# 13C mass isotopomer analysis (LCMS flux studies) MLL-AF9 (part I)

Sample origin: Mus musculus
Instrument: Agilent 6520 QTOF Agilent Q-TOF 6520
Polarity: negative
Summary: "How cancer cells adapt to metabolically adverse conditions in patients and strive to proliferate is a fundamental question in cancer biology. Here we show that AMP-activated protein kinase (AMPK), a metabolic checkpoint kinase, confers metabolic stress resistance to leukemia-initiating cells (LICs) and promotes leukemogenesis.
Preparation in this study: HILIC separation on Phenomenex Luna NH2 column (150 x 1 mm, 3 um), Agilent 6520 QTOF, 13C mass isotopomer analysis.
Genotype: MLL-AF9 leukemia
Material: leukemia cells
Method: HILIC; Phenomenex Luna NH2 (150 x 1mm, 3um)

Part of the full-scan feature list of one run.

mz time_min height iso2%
353.047 14.74 6.2e4 -
354.051 14.74 2.7e4 22
479.163 14.74 6.9e3 -
567.295 14.74 6.2e3 -
318.075 14.76 2.9e4 9
454.109 14.76 2.9e4 13
245.113 14.81 1.2e4 -
307.106 14.83 1.2e5 -
229.134 14.83 2.2e4 -
309.102 14.84 7.9e3 -
231.097 14.88 8.5e3 -
203.067 14.93 7.3e3 -
257.077 14.96 1.5e4 -
275.089 14.96 6.7e3 -
231.062 14.99 2.5e4 -
243.062 14.99 1.1e4 -
188.055 15.01 6.2e4 -
261.071 15.01 1.6e4 -
144.066 15.01 8.0e3 -
218.066 15.03 8.0e4 8
187.094 15.03 9.0e3 -
174.040 15.04 1.4e5 2
130.050 15.06 3.4e4 -
161.044 15.06 2.4e4 5
204.047 15.08 7.2e3 -
147.028 15.11 1.9e5 2
129.017 15.11 6.5e4 -
251.002 15.11 1.1e4 -
289.035 15.16 1.3e4 -
117.017 15.18 2.8e4 -
71.013 15.23 3.0e4 -
274.024 15.23 2.8e4 -
133.013 15.24 5.2e5 3
115.003 15.24 1.6e5 -
275.020 15.24 1.2e5 6
308.991 15.24 2.9e4 14
241.143 15.26 7.0e3 -
613.138 15.28 4.1e4 12
236.987 15.34 2.8e4 10
315.049 15.38 9.0e3 -
132.030 15.38 8.4e3 -
314.046 15.38 6.3e3 -
313.043 15.38 6.0e3 -
129.018 15.39 3.1e4 -
85.029 15.39 8.3e3 -
247.039 15.43 6.5e3 -
378.096 15.44 7.8e3 -
628.054 15.46 2.5e4 11
606.073 15.48 5.5e5 9
610.086 15.48 1.2e4 16
302.532 15.48 7.6e3 -
563.066 15.48 7.1e3 -
213.015 15.49 7.4e3 -
784.148 15.49 7.2e3 11
122.906 15.49 6.6e3 -
535.036 15.53 1.1e4 -
587.028 15.53 9.0e3 -
565.046 15.54 2.1e5 -
567.053 15.54 1.4e5 18
171.063 15.54 1.2e4 -
171.005 15.56 5.1e4 -
173.011 15.56 2.4e4 -
174.937 15.58 2.2e4 11
664.117 15.59 8.3e3 7
229.010 15.63 2.3e4 -
425.079 15.63 1.8e4 11
289.032 15.63 1.2e4 -
288.949 15.64 1.9e4 -
259.021 15.64 1.8e4 -
382.100 15.64 1.5e4 -
198.953 15.64 5.9e3 -
261.028 15.69 5.4e4 9
322.043 15.74 6.6e4 -
373.099 15.76 3.2e4 -
380.986 15.81 6.3e3 -
121.029 15.81 6.2e3 -
323.028 15.83 1.9e5 6
670.092 15.84 1.1e4 13
401.006 15.84 9.9e3 14
346.055 15.88 3.3e5 4
404.014 15.88 1.6e4 55
693.118 15.88 1.4e4 11
424.033 15.89 1.1e4 -
236.022 15.94 8.4e3 -
441.131 16.03 1.2e4 48
258.920 16.04 2.6e4 -
247.040 16.04 8.9e3 -
250.037 16.08 2.5e4 -
588.073 16.08 1.0e4 14
257.923 16.08 6.6e3 -
129.018 16.08 6.3e3 -
810.734 16.09 6.0e3 -
606.074 16.14 8.8e3 36
330.918 16.14 8.5e3 47
611.143 16.21 1.2e5 14
305.067 16.21 1.8e4 -
633.125 16.21 1.0e4 18
248.972 16.31 1.5e4 -
263.006 16.31 5.9e3 9
312.892 16.36 1.2e4 -
174.946 16.38 4.5e4 -
314.883 16.38 2.4e4 -
254.913 16.38 1.9e4 -
296.870 16.38 1.8e4 -
252.923 16.38 1.4e4 -
434.816 16.38 7.6e3 -
356.840 16.38 6.5e3 -
294.880 16.38 5.9e3 -
234.913 16.39 2.8e4 -
236.903 16.39 2.5e4 -
176.936 16.39 1.3e4 -
194.945 16.39 1.2e4 -
374.846 16.39 1.2e4 22
198.918 16.39 6.4e3 -
394.846 16.39 5.9e3 -
216.927 16.41 1.4e4 -
334.879 16.41 7.4e3 -
136.893 16.44 8.2e3 -
134.894 16.46 2.5e4 -
991.892 16.51 5.8e3 -
991.490 16.53 7.6e3 -
991.689 16.53 7.2e3 -
991.286 16.53 6.0e3 -
275.087 16.64 6.3e3 -
261.072 16.66 2.2e4 -
247.055 16.68 4.4e4 -
379.048 16.68 1.3e4 -
229.045 16.69 2.2e4 -
317.098 16.69 7.7e3 -
232.921 16.71 6.3e3 -
362.050 16.76 7.6e4 4
303.083 16.76 1.3e4 -
771.285 16.76 6.2e3 11
232.924 16.76 5.9e3 -
289.067 16.78 1.6e4 -
271.057 16.78 8.7e3 -
191.019 16.89 4.4e5 22
293.996 16.89 2.4e4 -
129.019 16.89 1.7e4 -
411.077 16.89 9.5e3 26
112.012 16.89 9.4e3 -
173.008 16.89 8.8e3 -
147.029 16.89 7.8e3 18
294.993 16.91 9.8e4 27
111.009 16.91 3.8e4 -
113.015 16.91 8.9e3 -
347.039 16.99 3.0e4 21
126.055 17.04 2.0e4 -
170.045 17.04 7.3e3 -
204.033 17.06 4.3e4 5
248.023 17.06 3.2e4 -
82.066 17.06 1.1e4 -
422.089 17.14 6.6e3 -
579.025 17.28 3.2e4 16
742.067 17.33 1.6e4 8
805.987 17.33 8.0e3 -
620.019 17.33 6.0e3 -
441.131 17.44 7.8e3 -
196.975 17.48 7.0e3 -
402.009 17.68 3.4e4 -
805.982 17.68 7.9e3 -
996.010 17.68 7.7e3 -
168.989 17.73 7.3e3 -
402.993 17.89 7.8e4 5
440.949 17.89 1.1e4 12
537.909 17.96 9.8e3 56
448.002 17.96 8.7e3 6
503.997 17.96 7.2e3 -
426.021 17.98 2.7e5 4
463.976 17.98 3.0e4 14
499.952 17.98 1.7e4 40
483.979 17.98 6.5e3 47
346.056 17.99 8.5e3 -
247.040 18.13 9.0e3 -
481.976 18.61 1.6e4 -
462.066 18.63 3.1e4 8
500.021 18.63 1.2e4 16
230.528 18.63 7.5e3 -
338.988 18.68 7.7e3 -
340.994 18.71 1.3e4 16
217.003 18.73 1.2e4 -
527.968 18.73 8.5e3 8
146.866 18.73 6.6e3 -
505.987 18.74 1.6e5 5
426.020 18.74 2.1e4 5
442.015 18.74 1.4e4 5
217.001 18.74 1.2e4 -
617.871 18.74 1.1e4 50
581.901 18.74 9.5e3 19
579.910 18.74 8.7e3 -
543.942 18.76 5.2e4 13
520.915 18.81 1.3e4 14
144.868 18.81 6.2e3 -
482.960 18.83 3.6e4 7
744.084 19.09 1.6e4 -
782.038 19.09 8.5e3 15
371.537 19.09 6.8e3 -
521.981 19.59 7.0e3 7
996.013 20.28 1.3e4 -
805.987 20.28 6.2e3 -
154.946 20.49 7.9e3 -
259.920 21.88 9.7e3 -
332.916 21.91 7.2e3 -
260.919 22.24 7.5e3 -
276.931 22.26 7.3e3 -
330.918 22.34 1.5e4 -
257.924 22.54 1.4e4 -
380.905 22.74 5.8e3 -
259.921 22.76 1.1e4 -
258.921 22.88 5.6e4 -
314.905 22.99 5.9e3 -
996.012 23.43 8.0e3 -
312.908 23.83 1.3e4 -
996.010 24.13 8.5e3 -
336.898 26.13 1.1e4 -
232.924 26.28 1.6e4 -
208.934 26.31 9.4e3 48
136.936 26.33 6.2e3 -
664.318 26.36 6.5e3 50
172.957 26.38 3.2e4 -
154.947 26.48 1.8e4 -
236.177 26.71 5.8e3 -
235.180 26.73 2.2e4 -
271.154 26.73 1.3e4 -
1030.356 26.79 6.7e3 -
514.670 26.83 6.7e3 -
271.100 26.84 5.5e4 7
59.014 26.84 3.5e4 -
211.078 26.84 3.1e4 6
325.033 26.84 2.0e4 44
93.034 26.84 1.5e4 -
289.057 26.84 1.1e4 -
563.116 26.86 7.1e3 50
265.146 26.88 8.5e3 -
447.016 26.88 7.2e3 55
297.151 26.89 8.6e3 -
399.051 26.93 3.0e4 43
311.168 26.96 1.7e4 -
255.232 27.01 2.3e4 -
325.184 27.03 1.2e4 12
247.040 27.03 6.9e3 -
285.098 27.06 1.6e5 9
345.116 27.06 3.7e4 -
321.074 27.08 2.9e4 44
459.018 27.08 1.4e4 64
473.070 27.11 1.4e4 54
339.199 27.11 7.6e3 11
519.109 27.21 3.0e5 50
283.263 27.23 7.5e3 -
347.090 27.23 6.6e3 37
383.066 27.24 2.7e4 73
533.037 27.29 1.3e4 62
547.096 27.33 7.0e3 48
395.092 27.34 2.2e4 47
359.115 27.36 4.6e4 15
223.027 27.36 7.0e3 -
957.510 27.41 8.5e3 -
579.075 27.43 7.8e4 54
543.099 27.43 2.3e4 41
441.131 27.44 2.1e6 43
405.155 27.44 6.1e5 11
465.174 27.44 2.7e5 13
593.128 27.44 5.4e4 57
599.230 27.44 2.6e4 23
539.140 27.44 1.2e4 29
597.118 27.44 6.7e3 -
311.113 27.44 6.1e3 -
619.433 27.59 1.2e4 -
760.512 27.61 5.6e4 13
455.059 27.61 1.5e4 -
653.094 27.63 5.0e4 65
810.528 27.63 4.1e4 -
645.449 27.64 2.0e4 -
258.920 27.64 1.1e4 -
836.543 27.68 8.9e3 -
469.111 27.69 1.5e4 58
433.136 27.69 7.8e3 23
667.146 27.74 2.0e4 60
515.150 27.83 1.9e5 49
479.172 27.84 3.5e4 19
465.128 27.88 1.8e4 -
713.185 27.89 1.3e5 61
659.197 27.89 2.4e4 28
786.529 27.99 1.9e5 12
671.464 28.01 1.2e4 -
727.114 28.01 1.1e4 73
579.113 28.03 1.1e4 -
741.169 28.03 5.9e3 67
833.120 28.09 6.8e3 -
778.151 28.09 5.8e3 -
737.178 28.11 6.6e3 -
773.153 28.13 9.8e4 69
577.123 28.13 2.8e4 48
543.135 28.13 5.9e3 -
575.117 28.14 4.1e4 -
787.204 28.28 1.6e4 67
553.192 28.28 7.9e3 28
589.169 28.29 4.2e4 55
465.133 28.31 1.1e4 -
714.506 28.36 9.8e3 -
599.231 28.44 7.4e4 23
635.209 28.46 6.1e5 54
740.522 28.48 9.3e3 -
847.171 28.54 1.4e4 -
849.171 28.56 1.0e4 35
848.173 28.59 9.0e3 -
647.464 28.61 2.9e4 -
649.136 28.61 6.2e3 74
812.543 28.66 2.2e4 17
391.288 28.66 1.2e4 -
367.243 28.68 5.2e4 40
649.471 28.68 8.0e3 -
579.076 28.76 7.7e3 -
663.189 28.81 1.1e4 -
695.175 28.83 1.6e5 61
665.187 28.88 6.6e3 -
909.261 28.89 1.5e4 27
907.262 28.94 1.9e4 -
443.238 28.94 1.3e4 56
709.226 28.98 2.1e4 64
672.484 28.98 7.8e3 -
393.276 29.01 1.8e4 -
417.321 29.04 6.2e3 -
722.512 29.06 4.6e4 -
395.274 29.06 6.4e3 -
674.486 29.09 1.1e4 -
853.274 29.09 8.8e3 45
837.549 29.11 2.4e4 -
675.491 29.13 1.1e4 -
673.481 29.16 2.6e4 -
576.495 29.19 6.7e3 -
838.556 29.24 1.8e4 13
465.138 29.26 6.7e3 -
967.229 29.29 1.8e4 81
575.498 29.33 6.0e3 -
863.566 29.38 1.5e5 15
574.495 29.56 1.4e4 -
749.529 29.61 6.6e3 -
389.307 29.64 2.0e4 -
748.527 29.68 1.3e4 -
465.138 29.68 7.0e3 -
390.310 29.69 5.9e3 -
365.263 29.73 8.1e3 -
889.580 29.76 2.1e4 20
829.285 29.88 5.8e4 68
793.307 29.88 7.7e3 41
797.548 29.98 6.5e3 -
465.138 30.06 6.5e3 -
789.548 30.09 3.8e4 -
794.547 30.14 3.3e4 -
788.544 30.16 8.0e4 -
818.591 30.16 1.3e4 -
796.546 30.19 1.6e4 -
819.594 30.39 6.5e3 -
744.554 30.41 8.9e3 -
889.252 30.58 9.5e3 -
891.251 30.63 7.0e3 -
890.253 30.69 6.5e3 -
327.031 30.83 6.2e3 -
698.511 30.89 3.6e4 -
700.516 31.06 8.0e3 -
724.522 31.11 1.4e4 -
525.318 31.19 6.6e3 52
725.524 31.21 7.9e3 -
823.572 31.24 6.3e3 -
517.277 31.33 1.1e4 -
516.282 31.34 9.0e3 -
515.280 31.39 2.2e4 -
822.568 31.49 1.4e4 -
820.565 31.56 3.0e4 -
175.042 31.68 8.1e3 -
821.571 31.69 1.5e4 -
1023.361 31.86 9.7e3 81
790.540 31.93 2.1e4 -
716.523 33.34 2.7e4 -
717.526 33.43 1.2e4 -
767.542 33.74 4.1e4 -
766.539 33.84 8.8e4 -
